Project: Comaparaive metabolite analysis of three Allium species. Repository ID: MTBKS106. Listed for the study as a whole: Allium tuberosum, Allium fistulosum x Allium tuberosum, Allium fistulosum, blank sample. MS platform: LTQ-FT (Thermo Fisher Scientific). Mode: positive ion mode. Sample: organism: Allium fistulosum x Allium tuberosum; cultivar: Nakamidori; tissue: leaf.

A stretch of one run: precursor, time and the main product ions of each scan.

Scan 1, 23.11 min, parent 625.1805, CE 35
608.416 (2), 607.319 (23), 606.270 (2), 593.317 (3), 463.095 (100), 436.242 (1), 415.310 (2), 413.281 (12), 395.207 (4), 381.313 (3), 301.097 (35), 195.235 (1)

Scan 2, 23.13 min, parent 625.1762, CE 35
608.439 (1), 607.212 (12), 593.244 (1), 463.082 (100), 415.364 (1), 413.306 (6), 395.273 (2), 381.325 (2), 301.218 (27)

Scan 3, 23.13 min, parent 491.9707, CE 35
450.828 (2), 396.933 (2), 373.223 (9), 372.029 (1), 356.969 (3), 355.795 (100), 340.886 (5), 339.830 (1), 311.837 (3), 308.927 (3), 307.799 (2), 296.977 (2), 294.024 (14), 293.013 (3), 283.847 (1), 278.882 (10), 269.018 (1), 261.070 (13), 243.165 (3)

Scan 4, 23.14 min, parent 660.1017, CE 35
644.156 (1), 641.629 (1), 585.049 (12), 530.991 (100), 428.041 (8), 348.154 (7), 308.143 (1), 255.031 (5), 219.171 (16), 202.087 (2)

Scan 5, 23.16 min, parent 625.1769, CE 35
607.310 (7), 463.111 (100), 415.233 (1), 413.184 (4), 395.271 (1), 301.126 (32)

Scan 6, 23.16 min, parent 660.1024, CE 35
642.126 (2), 585.015 (11), 530.967 (100), 457.089 (2), 428.005 (9), 348.135 (6), 308.083 (1), 255.113 (4), 219.167 (14), 202.150 (2)

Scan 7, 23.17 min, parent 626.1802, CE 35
609.258 (3), 608.294 (24), 607.308 (50), 594.323 (2), 593.254 (7), 580.119 (1), 575.238 (2), 464.077 (100), 463.096 (55), 459.889 (2), 450.243 (2), 448.193 (2), 436.802 (1), 415.169 (5), 414.338 (6), 413.240 (29), 397.323 (1), 396.255 (3), 395.140 (6), 382.320 (3), 381.235 (4), 349.397 (1), 302.168 (32), 301.111 (27), 195.194 (2)

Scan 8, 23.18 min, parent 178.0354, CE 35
174.946 (2), 170.205 (2), 168.822 (22), 165.877 (19), 163.146 (6), 161.170 (5), 160.033 (35), 157.135 (47), 156.162 (3), 151.134 (3), 150.113 (15), 149.159 (4), 146.104 (100), 145.180 (15), 143.174 (1), 138.136 (2), 137.071 (7), 136.125 (11), 135.118 (5), 133.139 (3), 131.920 (16), 130.115 (1), 124.969 (5), 121.978 (3), 121.131 (2), 107.076 (1), 97.101 (4), 90.969 (2)

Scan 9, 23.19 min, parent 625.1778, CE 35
607.290 (10), 606.393 (1), 593.349 (1), 463.105 (100), 415.209 (1), 413.229 (5), 395.198 (2), 381.224 (1), 301.095 (33)

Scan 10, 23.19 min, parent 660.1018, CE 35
642.249 (2), 641.303 (1), 585.034 (12), 530.997 (100), 427.977 (9), 348.119 (6), 308.096 (1), 255.122 (4), 227.012 (1), 219.201 (17), 202.012 (2)

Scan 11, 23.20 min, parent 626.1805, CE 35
613.209 (1), 610.460 (1), 609.312 (3), 608.284 (34), 607.266 (65), 594.278 (3), 593.305 (8), 582.416 (1), 535.122 (1), 516.671 (1), 502.418 (2), 464.062 (100), 463.101 (79), 450.344 (3), 448.084 (1), 446.144 (2), 436.287 (2), 415.212 (7), 414.163 (10), 413.210 (36), 396.231 (1), 395.302 (13), 381.220 (10), 368.171 (1), 367.337 (1), 302.148 (27), 301.126 (34), 195.091 (2)

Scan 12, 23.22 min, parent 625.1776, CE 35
608.280 (2), 607.241 (18), 593.314 (2), 463.072 (100), 415.288 (2), 413.362 (10), 395.387 (3), 381.284 (2), 301.091 (30)

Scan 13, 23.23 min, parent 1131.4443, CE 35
1113.392 (23), 1106.228 (35), 1099.121 (31), 1097.953 (45), 1093.157 (21), 1086.402 (44), 1081.189 (89), 1056.686 (65), 1055.948 (100), 1052.347 (27), 1032.323 (23), 976.648 (15), 969.238 (93), 957.985 (28), 937.095 (28), 909.028 (22), 807.099 (85), 786.293 (15), 775.459 (22), 757.288 (65), 739.428 (19), 645.357 (43), 595.365 (26), 579.338 (16), 492.221 (34), 480.323 (20), 460.201 (22), 432.159 (21)

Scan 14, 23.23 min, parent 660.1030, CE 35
642.215 (4), 641.197 (3), 585.082 (12), 558.820 (1), 530.973 (100), 456.949 (2), 427.929 (10), 348.204 (4), 255.028 (4), 219.155 (13), 202.188 (2)

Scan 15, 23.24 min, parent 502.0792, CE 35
484.013 (2), 458.068 (1), 456.042 (5), 444.126 (3), 413.980 (2), 413.046 (100), 397.006 (2), 372.956 (3), 350.121 (3), 306.182 (1)

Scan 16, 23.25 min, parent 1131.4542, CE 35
1113.406 (31), 1099.275 (100), 1097.429 (38), 1081.284 (30), 1061.194 (37), 1028.539 (9), 994.457 (6), 991.585 (16), 974.236 (29), 969.305 (6), 968.039 (9), 958.224 (6), 936.706 (7), 928.245 (9), 851.145 (9), 806.778 (77), 789.067 (13), 775.258 (22), 761.661 (7), 738.277 (8), 645.166 (51), 625.908 (12), 619.458 (7), 613.286 (9), 602.600 (7), 492.195 (82), 490.178 (6), 441.195 (6)

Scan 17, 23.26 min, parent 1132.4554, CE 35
1100.139 (100), 1082.489 (33), 1033.616 (67), 977.349 (29), 970.191 (21), 952.237 (30), 950.208 (47), 938.313 (39), 937.163 (34), 846.325 (23), 834.109 (32), 806.722 (30), 803.297 (23), 785.040 (52), 776.295 (20), 757.282 (27), 735.361 (44), 696.555 (27), 685.709 (30), 646.233 (47), 644.844 (64), 643.625 (56), 627.472 (18), 608.524 (22), 492.191 (45), 475.432 (26), 433.099 (17), 432.322 (54)

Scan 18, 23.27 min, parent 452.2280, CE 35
434.247 (1), 288.134 (100), 270.102 (47), 252.153 (4), 187.087 (1), 144.094 (17)

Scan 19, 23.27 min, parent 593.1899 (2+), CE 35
861.214 (37), 860.249 (7), 859.174 (2), 829.055 (4), 699.047 (28), 667.032 (8), 577.199 (7), 576.148 (3), 575.058 (6), 531.546 (3), 523.525 (10), 514.390 (2), 513.272 (5), 512.627 (4), 511.927 (100), 503.144 (14), 502.252 (5), 496.141 (8), 487.201 (5), 431.069 (27), 422.079 (7), 401.300 (2), 378.998 (2), 371.084 (2), 350.246 (18), 349.559 (8), 344.174 (4), 334.138 (6)

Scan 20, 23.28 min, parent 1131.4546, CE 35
1116.691 (37), 1113.563 (22), 1099.569 (84), 1098.901 (20), 1052.025 (64), 1045.057 (25), 969.467 (44), 968.768 (100), 937.087 (68), 933.187 (31), 919.135 (47), 821.534 (26), 807.009 (49), 789.168 (21), 775.392 (79), 757.394 (84), 756.292 (28), 716.590 (52), 684.026 (30), 645.217 (74), 627.237 (23), 613.181 (32), 522.438 (30), 506.598 (20), 492.162 (47), 488.316 (27), 480.193 (25), 355.343 (25)

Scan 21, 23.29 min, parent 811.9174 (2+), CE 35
1223.577 (3), 1222.620 (6), 1166.600 (7), 1165.595 (16), 1164.595 (7), 1066.408 (7), 1065.502 (4), 1043.253 (5), 995.518 (4), 994.503 (2), 988.750 (3), 988.060 (6), 978.624 (3), 802.568 (4), 801.932 (4), 794.573 (3), 793.618 (9), 789.526 (3), 788.514 (22), 737.580 (26), 736.814 (100), 728.409 (3), 723.575 (8), 722.861 (9), 681.067 (16), 680.249 (44), 667.090 (3), 666.269 (14)

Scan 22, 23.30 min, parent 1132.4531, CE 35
1114.015 (24), 1100.149 (54), 1098.948 (26), 1097.946 (16), 1043.420 (57), 976.224 (14), 969.996 (33), 952.243 (52), 938.286 (100), 937.113 (22), 920.000 (16), 910.453 (19), 893.607 (16), 886.237 (24), 808.626 (16), 807.925 (15), 739.351 (25), 735.180 (15), 646.411 (28), 636.528 (28), 633.828 (36), 614.362 (36), 538.454 (15), 493.872 (21), 442.038 (21), 430.202 (19), 400.217 (36), 369.202 (17)

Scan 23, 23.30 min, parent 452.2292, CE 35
442.981 (2), 437.921 (1), 436.945 (2), 434.316 (3), 406.926 (2), 337.230 (1), 288.161 (100), 273.119 (1), 270.134 (54), 252.207 (5), 205.060 (1), 187.168 (3), 144.135 (21)

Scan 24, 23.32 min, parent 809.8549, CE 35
798.418 (7), 795.024 (2), 794.225 (2), 793.191 (17), 792.004 (3), 787.860 (20), 785.476 (2), 781.614 (2), 780.663 (2), 779.416 (1), 777.707 (2), 767.400 (2), 761.230 (2), 757.871 (2), 736.418 (100), 733.493 (2), 727.600 (5), 722.460 (18), 679.848 (53), 665.794 (21), 626.578 (1), 611.342 (1), 609.364 (3), 538.346 (2), 456.413 (3), 421.231 (3), 308.239 (3), 279.197 (3)

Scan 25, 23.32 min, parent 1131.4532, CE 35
1117.472 (64), 1113.002 (10), 1099.093 (16), 1098.268 (10), 1096.029 (35), 1093.350 (35), 1088.422 (10), 1085.441 (13), 1081.352 (55), 1022.821 (25), 1019.808 (18), 974.016 (100), 969.241 (15), 959.172 (26), 951.141 (7), 885.151 (8), 845.047 (8), 806.169 (7), 789.291 (22), 739.405 (10), 645.407 (28), 639.435 (16), 626.944 (12), 613.203 (18), 505.699 (7), 492.151 (36), 460.446 (31), 371.456 (26)

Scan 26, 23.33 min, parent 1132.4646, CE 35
1114.841 (55), 1113.703 (54), 1111.225 (63), 1100.300 (100), 1080.067 (12), 1074.860 (23), 1053.646 (89), 1046.355 (15), 1024.868 (63), 997.635 (31), 977.856 (25), 970.828 (17), 959.189 (45), 952.298 (44), 949.384 (59), 940.405 (17), 938.073 (94), 921.639 (78), 902.617 (31), 884.258 (20), 842.126 (38), 808.390 (26), 767.116 (66), 606.004 (48), 511.088 (28), 480.986 (51), 460.536 (47), 450.296 (27)

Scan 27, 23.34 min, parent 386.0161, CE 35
371.047 (100), 370.436 (36), 369.244 (2), 367.838 (57), 367.159 (10), 356.798 (3), 355.777 (3), 354.909 (54), 353.022 (88), 352.367 (8), 350.012 (90), 338.981 (17), 337.973 (12), 321.750 (2), 320.721 (2), 256.216 (6), 255.101 (3)

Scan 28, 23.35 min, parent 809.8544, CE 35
798.761 (7), 794.623 (2), 793.553 (5), 792.874 (10), 791.545 (2), 787.905 (19), 781.907 (6), 781.212 (2), 780.392 (2), 767.419 (2), 756.209 (2), 739.892 (2), 736.372 (100), 733.463 (2), 728.038 (5), 727.409 (8), 722.409 (13), 680.529 (5), 679.810 (61), 671.224 (3), 668.542 (2), 665.872 (18), 538.303 (2), 456.252 (2), 439.143 (2), 421.240 (2), 308.331 (4), 279.181 (4)

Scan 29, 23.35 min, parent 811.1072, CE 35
802.109 (3), 798.825 (10), 797.128 (2), 796.292 (1), 795.451 (2), 794.596 (4), 793.965 (3), 793.206 (9), 788.193 (17), 785.501 (2), 782.161 (8), 780.741 (3), 737.546 (11), 736.590 (100), 728.431 (2), 727.601 (6), 723.061 (7), 722.326 (7), 713.950 (2), 680.533 (25), 679.786 (26), 666.944 (2), 666.115 (14), 538.300 (2), 533.471 (2), 439.232 (2), 308.281 (2), 279.247 (3)

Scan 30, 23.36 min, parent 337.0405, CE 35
323.095 (4), 321.923 (9), 320.878 (87), 319.027 (32), 317.992 (2), 301.027 (10), 291.211 (2), 283.069 (5), 273.043 (7), 267.169 (3), 261.071 (6), 255.162 (2), 254.012 (3), 253.069 (100), 235.058 (5), 231.081 (3), 223.153 (2), 215.031 (16), 213.116 (6), 201.036 (3), 196.988 (3), 169.114 (4), 161.150 (2), 153.050 (4), 144.074 (9), 123.012 (78), 117.025 (3), 105.027 (15)

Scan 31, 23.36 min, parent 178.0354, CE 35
169.815 (29), 168.818 (26), 166.922 (2), 165.884 (43), 163.042 (25), 161.872 (3), 160.137 (23), 157.124 (74), 155.137 (6), 150.198 (20), 149.177 (28), 147.162 (2), 146.110 (100), 143.965 (4), 142.916 (2), 142.037 (1), 139.074 (1), 137.013 (12), 133.139 (6), 132.102 (18), 119.968 (4), 116.123 (4), 110.145 (2), 106.032 (2), 105.102 (4), 96.064 (2), 73.893 (2), 73.101 (5)

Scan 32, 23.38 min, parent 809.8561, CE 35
798.703 (8), 795.309 (2), 794.550 (3), 793.031 (9), 789.798 (3), 787.810 (12), 785.596 (2), 781.578 (5), 777.949 (2), 774.371 (1), 767.115 (2), 764.847 (2), 760.850 (2), 757.759 (3), 736.319 (100), 733.427 (2), 729.717 (2), 727.587 (6), 722.406 (12), 679.856 (61), 671.239 (2), 665.944 (12), 657.157 (2), 611.432 (2), 456.382 (2), 439.296 (3), 308.154 (2), 279.124 (3)

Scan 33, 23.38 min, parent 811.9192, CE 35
802.166 (10), 799.471 (4), 794.489 (6), 793.655 (7), 789.137 (12), 788.368 (18), 758.543 (2), 737.985 (12), 737.064 (100), 736.440 (16), 728.949 (2), 728.152 (5), 723.991 (2), 722.975 (15), 682.248 (1), 681.019 (15), 680.237 (49), 672.604 (1), 671.324 (1), 667.083 (3), 666.318 (13), 609.389 (1), 555.256 (2), 538.465 (1), 457.308 (1), 456.197 (3), 439.264 (2), 308.096 (3)

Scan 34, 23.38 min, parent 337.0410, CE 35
322.983 (2), 321.926 (7), 320.929 (51), 318.996 (32), 301.043 (12), 291.001 (3), 282.957 (4), 273.059 (6), 261.036 (7), 255.101 (2), 254.153 (3), 253.097 (100), 247.013 (2), 237.128 (2), 235.073 (3), 230.906 (4), 215.052 (13), 213.116 (6), 201.010 (3), 197.049 (2), 169.040 (4), 153.093 (3), 144.030 (9), 138.994 (2), 122.956 (72), 117.115 (2), 107.123 (3), 105.059 (10)

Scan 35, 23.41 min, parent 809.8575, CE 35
801.254 (1), 798.644 (5), 795.600 (2), 794.497 (1), 793.204 (10), 787.859 (20), 785.782 (2), 781.696 (7), 767.671 (2), 760.003 (2), 758.052 (2), 736.355 (100), 727.876 (6), 727.205 (2), 722.372 (17), 713.895 (1), 680.624 (2), 679.792 (60), 671.255 (3), 665.862 (15), 626.519 (2), 609.309 (2), 555.243 (2), 456.319 (2), 439.206 (2), 379.138 (2), 308.300 (3), 279.244 (3)

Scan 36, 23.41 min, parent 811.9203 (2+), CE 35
1223.607 (3), 1222.517 (7), 1166.585 (7), 1165.610 (16), 1164.600 (8), 1066.531 (7), 1065.655 (3), 1043.181 (9), 995.475 (3), 988.334 (9), 987.644 (3), 982.034 (3), 978.888 (3), 802.181 (7), 799.510 (5), 794.516 (4), 793.720 (8), 788.717 (22), 737.581 (33), 736.832 (100), 728.165 (4), 723.679 (5), 722.851 (12), 681.029 (17), 680.251 (45), 667.048 (4), 666.309 (12), 456.100 (3)

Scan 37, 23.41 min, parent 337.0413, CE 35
323.021 (3), 322.016 (6), 320.913 (66), 319.078 (37), 301.030 (15), 290.867 (3), 283.022 (4), 273.046 (8), 267.237 (2), 261.017 (7), 253.926 (3), 253.051 (100), 235.143 (3), 230.976 (4), 223.162 (2), 214.942 (10), 212.851 (5), 200.989 (3), 197.122 (3), 182.215 (2), 169.086 (3), 153.053 (3), 144.071 (12), 139.135 (2), 123.037 (73), 117.116 (2), 107.126 (3), 105.047 (9)

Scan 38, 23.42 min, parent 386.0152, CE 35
372.707 (3), 370.967 (100), 370.052 (14), 367.744 (55), 356.698 (2), 355.788 (3), 354.906 (46), 353.015 (78), 351.935 (4), 349.999 (74), 338.983 (14), 338.059 (11), 321.873 (2), 256.180 (2), 255.208 (2)

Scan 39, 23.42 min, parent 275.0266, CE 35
266.009 (1), 257.133 (4), 256.164 (1), 246.980 (2), 243.116 (1), 233.229 (1), 229.030 (2), 223.130 (1), 210.932 (100), 210.181 (20), 205.007 (3), 147.098 (11), 137.038 (42)

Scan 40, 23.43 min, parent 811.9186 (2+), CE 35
1223.405 (3), 1222.518 (5), 1221.604 (2), 1166.599 (5), 1165.521 (14), 1164.452 (6), 1067.581 (2), 1066.556 (5), 1065.576 (3), 1043.273 (6), 995.447 (3), 994.617 (2), 988.074 (8), 978.813 (2), 802.186 (6), 799.660 (2), 793.897 (10), 789.595 (4), 788.626 (18), 738.045 (9), 736.979 (100), 728.175 (5), 722.988 (15), 681.036 (18), 680.263 (32), 666.561 (9), 665.937 (3), 308.206 (2)

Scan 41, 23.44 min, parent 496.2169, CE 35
452.123 (100), 333.231 (3), 332.131 (47), 314.067 (12), 288.162 (52), 270.111 (40), 252.190 (12), 234.162 (5), 204.219 (1), 192.187 (2), 188.085 (2)

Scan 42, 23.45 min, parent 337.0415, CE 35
322.929 (4), 321.932 (15), 320.876 (100), 319.129 (32), 318.334 (4), 309.137 (2), 300.990 (12), 295.013 (3), 291.095 (2), 283.110 (2), 281.088 (2), 279.034 (3), 273.102 (5), 261.026 (5), 253.074 (85), 247.065 (2), 235.135 (3), 231.112 (3), 223.091 (2), 214.929 (9), 213.087 (2), 201.089 (3), 153.039 (2), 144.092 (8), 122.994 (49), 117.106 (3), 107.104 (2), 105.101 (7)

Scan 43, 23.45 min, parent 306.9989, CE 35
298.719 (5), 292.900 (3), 292.033 (3), 291.087 (3), 289.140 (10), 288.179 (5), 283.941 (2), 282.898 (2), 279.849 (4), 278.718 (7), 271.209 (1), 265.841 (100), 263.970 (5), 263.031 (16), 261.149 (12), 259.061 (2), 251.124 (3), 249.983 (1), 249.151 (1), 247.129 (7), 245.128 (2), 243.949 (3), 223.139 (4), 217.817 (1), 207.226 (3), 201.982 (1), 201.083 (1), 129.964 (5)

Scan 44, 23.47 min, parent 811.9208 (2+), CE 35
1223.548 (3), 1222.563 (9), 1221.630 (3), 1166.544 (7), 1165.603 (17), 1164.757 (11), 1067.508 (3), 1066.470 (8), 1065.495 (4), 1043.287 (3), 995.520 (4), 988.084 (5), 802.207 (10), 794.026 (9), 793.340 (5), 789.146 (7), 788.470 (20), 737.510 (42), 736.807 (100), 728.488 (3), 727.885 (3), 723.660 (6), 722.883 (14), 681.047 (22), 680.277 (53), 666.580 (11), 665.939 (3), 308.214 (3)

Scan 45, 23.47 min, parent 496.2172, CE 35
452.080 (100), 333.356 (3), 332.152 (46), 314.044 (9), 288.146 (46), 270.172 (38), 252.195 (12), 234.132 (5), 204.220 (1), 192.114 (2), 188.026 (1)

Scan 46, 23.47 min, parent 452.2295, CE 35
434.148 (2), 288.146 (100), 270.143 (45), 252.144 (5), 246.200 (1), 142.117 (1)

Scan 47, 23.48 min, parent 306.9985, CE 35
302.080 (3), 293.088 (7), 292.232 (6), 291.238 (13), 289.267 (34), 280.835 (3), 280.114 (6), 279.040 (23), 277.066 (3), 274.144 (3), 270.963 (4), 269.976 (4), 266.057 (100), 264.058 (6), 262.920 (25), 262.178 (5), 261.180 (16), 249.294 (3), 247.111 (11), 244.157 (5), 223.067 (5), 221.070 (7), 201.077 (3), 184.174 (3), 182.123 (4), 172.958 (4), 145.164 (5), 130.115 (20)

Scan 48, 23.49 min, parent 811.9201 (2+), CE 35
1223.673 (3), 1222.566 (9), 1221.434 (3), 1166.625 (6), 1165.522 (23), 1164.486 (8), 1067.494 (3), 1066.537 (9), 1065.538 (5), 995.516 (5), 994.463 (3), 988.099 (5), 802.170 (11), 794.205 (10), 793.374 (5), 789.118 (8), 788.369 (17), 780.307 (3), 737.516 (45), 736.793 (100), 727.991 (8), 723.759 (5), 722.860 (14), 681.047 (21), 680.250 (46), 667.043 (5), 666.250 (12), 308.178 (4)

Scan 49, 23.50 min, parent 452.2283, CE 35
434.349 (1), 288.179 (100), 270.138 (45), 252.111 (4), 187.092 (1), 144.119 (15)

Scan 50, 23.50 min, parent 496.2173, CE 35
478.273 (1), 452.164 (100), 333.246 (3), 332.194 (46), 314.042 (9), 288.164 (53), 270.176 (31), 252.128 (12), 234.234 (5), 204.196 (2), 188.200 (1), 186.188 (2)

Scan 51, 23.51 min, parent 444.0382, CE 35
368.934 (1), 339.050 (100), 315.060 (16), 210.140 (2)
